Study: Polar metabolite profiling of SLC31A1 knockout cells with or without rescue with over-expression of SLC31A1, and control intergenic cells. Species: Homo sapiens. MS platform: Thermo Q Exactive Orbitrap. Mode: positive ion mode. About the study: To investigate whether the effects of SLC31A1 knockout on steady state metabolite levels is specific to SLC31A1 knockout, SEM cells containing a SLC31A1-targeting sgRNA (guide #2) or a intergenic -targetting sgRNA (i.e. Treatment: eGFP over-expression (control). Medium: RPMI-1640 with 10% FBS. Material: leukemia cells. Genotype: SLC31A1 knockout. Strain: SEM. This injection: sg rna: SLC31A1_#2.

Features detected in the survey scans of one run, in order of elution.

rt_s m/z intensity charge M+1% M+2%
583 250.051 8.9e5 - - -
583 246.156 7.9e5 - - -
583 433.204 2.6e5 - - -
585 340.028 2.3e6 - - -
585 234.077 1.5e6 - - -
585 538.134 1.4e6 - - -
585 238.045 1.3e6 - - -
585 537.041 1.3e6 - - -
585 425.044 9.9e5 - - -
585 88.039 9.2e5 - - -
585 284.032 7.8e5 - - -
585 320.037 7.6e5 - - -
585 257.148 6.2e5 - - -
585 242.077 3.6e5 - - -
586 112.112 9.6e5 - - -
586 516.152 6.5e5 - - -
588 582.210 1.5e6 - - -
588 184.133 8.5e5 - - -
588 184.040 8.2e5 - - -
589 184.097 2.0e6 - - -
589 148.053 1.3e6 - - -
589 288.046 6.9e5 - - -
591 149.057 1.6e6 - - -
591 131.034 1.5e6 - - -
591 85.028 7.7e5 - - -
591 80.973 5.3e5 - - -
591 91.735 5.2e5 - - -
593 353.096 1.0e6 - - -
593 361.090 1.0e6 - - -
593 427.232 9.9e5 - - -
593 136.064 8.2e5 - - -
593 148.013 6.0e5 - - -
594 367.120 1.9e6 - - -
594 184.012 1.2e6 - - -
594 184.035 1.0e6 - - -
594 184.109 9.8e5 - - -
594 148.012 9.1e5 - - -
594 148.108 8.2e5 - - -
594 131.047 7.3e5 - - -
594 265.079 5.9e5 - - -
594 91.784 5.2e5 - - -
596 366.024 2.0e6 - - -
596 428.109 1.8e6 - - -
596 166.026 1.6e6 - - -
596 85.048 9.1e5 - - -
596 149.066 7.3e5 - - -
596 365.028 5.5e5 - - -
597 263.049 2.5e6 - - -
597 184.094 2.0e6 - - -
597 399.075 1.5e6 - - -
597 602.027 7.1e5 - - -
599 184.051 2.0e6 - - -
599 710.117 1.1e6 - - -
599 691.139 5.5e5 - - -
599 184.040 4.6e5 - - -
599 335.091 4.5e5 - - -
601 184.091 1.3e6 - - -
602 220.081 2.7e6 - - -
602 364.073 5.9e5 - - -
602 118.050 5.5e5 - - -
604 139.055 1.5e6 - - -
604 144.065 1.2e6 - - -
604 378.069 7.3e5 - - -
604 204.043 4.7e5 - - -
604 115.075 3.4e5 - - -
605 162.076 2.6e6 - - -
605 102.128 2.1e6 - - -
605 134.045 2.0e6 - - -
605 140.011 1.5e6 - - -
605 234.108 8.0e5 - - -
605 376.027 7.1e5 - - -
605 118.065 7.1e5 - - -
605 280.103 6.5e5 - - -
605 88.039 4.9e5 - - -
605 716.157 4.3e5 - - -
605 490.177 3.7e5 - - -
605 126.266 2.7e5 - - -
605 116.034 2.5e5 - - -
605 703.576 2.5e5 - - -
605 92.046 2.3e5 - - -
605 99.055 2.2e5 - - -
607 120.102 2.4e6 - - -
607 505.108 1.1e6 - - -
607 250.998 7.6e5 - - -
607 258.984 5.3e5 - - -
607 788.616 5.3e5 1 59 -
607 543.026 5.3e5 - - -
607 195.003 5.2e5 - - -
607 450.005 5.0e5 - - -
607 117.066 4.7e5 - - -
607 475.095 3.8e5 - - -
607 530.054 3.8e5 - - -
607 142.123 3.0e5 - - -
607 416.054 2.9e5 - - -
607 493.030 2.1e5 - - -
608 84.044 2.5e6 - - -
608 190.071 1.6e6 - - -
608 491.033 1.4e6 - - -
608 208.081 7.4e5 - - -
608 760.585 5.5e5 1 65 -
608 175.071 5.4e5 - - -
608 468.017 4.4e5 - - -
608 932.097 3.9e5 - - -
608 313.175 2.9e5 - - -
608 442.037 2.7e5 - - -
608 256.094 2.4e5 - - -
608 238.092 2.0e5 - - -
610 321.054 1.8e6 - - -
610 450.019 9.9e5 - - -
610 448.048 7.6e5 - - -
610 81.045 5.5e5 - - -
610 506.014 2.5e5 - - -
610 464.124 2.3e5 - - -
612 304.051 6.0e5 - - -
612 291.130 5.2e5 - - -
612 277.150 4.3e5 - - -
612 216.985 3.8e5 - - -
612 134.081 3.7e5 - - -
612 229.199 3.4e5 - - -
612 344.109 2.2e5 - - -
612 174.149 1.7e5 - - -
612 405.107 1.7e5 - - -
613 271.103 8.2e5 - - -
613 308.064 3.6e5 - - -
613 492.034 3.5e5 - - -
613 258.663 3.3e5 - - -
613 328.125 3.0e5 - - -
613 310.113 2.7e5 - - -
613 169.133 2.7e5 - - -
613 262.092 1.8e5 - - -
615 165.088 2.2e6 - - -
615 275.135 1.1e6 - - -
615 259.092 1.1e6 - - -
615 270.045 6.6e5 - - -
615 431.073 6.1e5 - - -
615 112.050 5.2e5 - - -
615 325.113 4.9e5 - - -
615 166.063 4.4e5 - - -
615 294.054 4.3e5 - - -
615 118.079 4.0e5 - - -
615 315.059 3.3e5 - - -
615 125.107 2.9e5 - - -
615 194.066 2.7e5 - - -
615 200.164 2.6e5 - - -
615 428.276 2.3e5 - - -
615 117.074 1.9e5 - - -
615 249.063 1.8e5 - - -
615 166.129 1.7e5 - - -
616 166.064 6.8e5 - - -
616 422.036 6.2e5 - - -
616 212.043 5.4e5 - - -
616 273.119 4.1e5 - - -
616 89.107 3.9e5 - - -
616 352.321 3.7e5 - - -
616 577.091 3.3e5 - - -
616 153.000 2.0e5 - - -
616 281.099 1.9e5 - - -
616 411.164 1.8e5 - - -
618 205.082 2.4e6 1 8 -
618 138.055 1.8e6 1 9 -
618 757.089 8.2e5 1 36 -
618 405.009 8.0e5 - - -
618 343.123 6.9e5 - - -
618 360.150 6.1e5 - - -
618 508.187 3.9e5 - - -
618 325.043 3.8e5 - - -
618 167.068 3.2e5 - - -
618 332.156 2.3e5 - - -
618 193.008 2.0e5 - - -
618 191.111 1.8e5 - - -
618 773.152 1.8e5 - - -
620 630.071 1.1e6 1 21 -
620 234.077 9.7e5 - - -
620 166.014 2.1e5 - - -
620 156.991 1.9e5 - - -
621 381.079 1.5e6 - - -
621 388.181 1.2e6 1 14 -
621 185.056 9.5e5 - - -
621 324.059 6.8e5 - - -
621 166.065 5.9e5 - - -
621 615.155 4.7e5 - - -
621 652.053 3.9e5 - - -
621 163.060 3.4e5 - - -
621 625.115 3.4e5 - - -
621 374.041 3.1e5 - - -
621 250.051 3.0e5 - - -
621 303.177 2.8e5 - - -
621 178.071 2.6e5 - - -
621 275.171 2.2e5 - - -
621 275.091 2.1e5 - - -
621 269.048 2.1e5 - - -
621 274.092 1.9e5 - - -
621 252.071 1.8e5 - - -
621 225.169 1.7e5 - - -
623 397.165 2.8e5 - - -
623 157.080 2.4e5 - - -
623 166.080 2.4e5 - - -
623 314.085 2.3e5 - - -
623 244.079 2.1e5 - - -
624 126.055 3.3e5 - - -
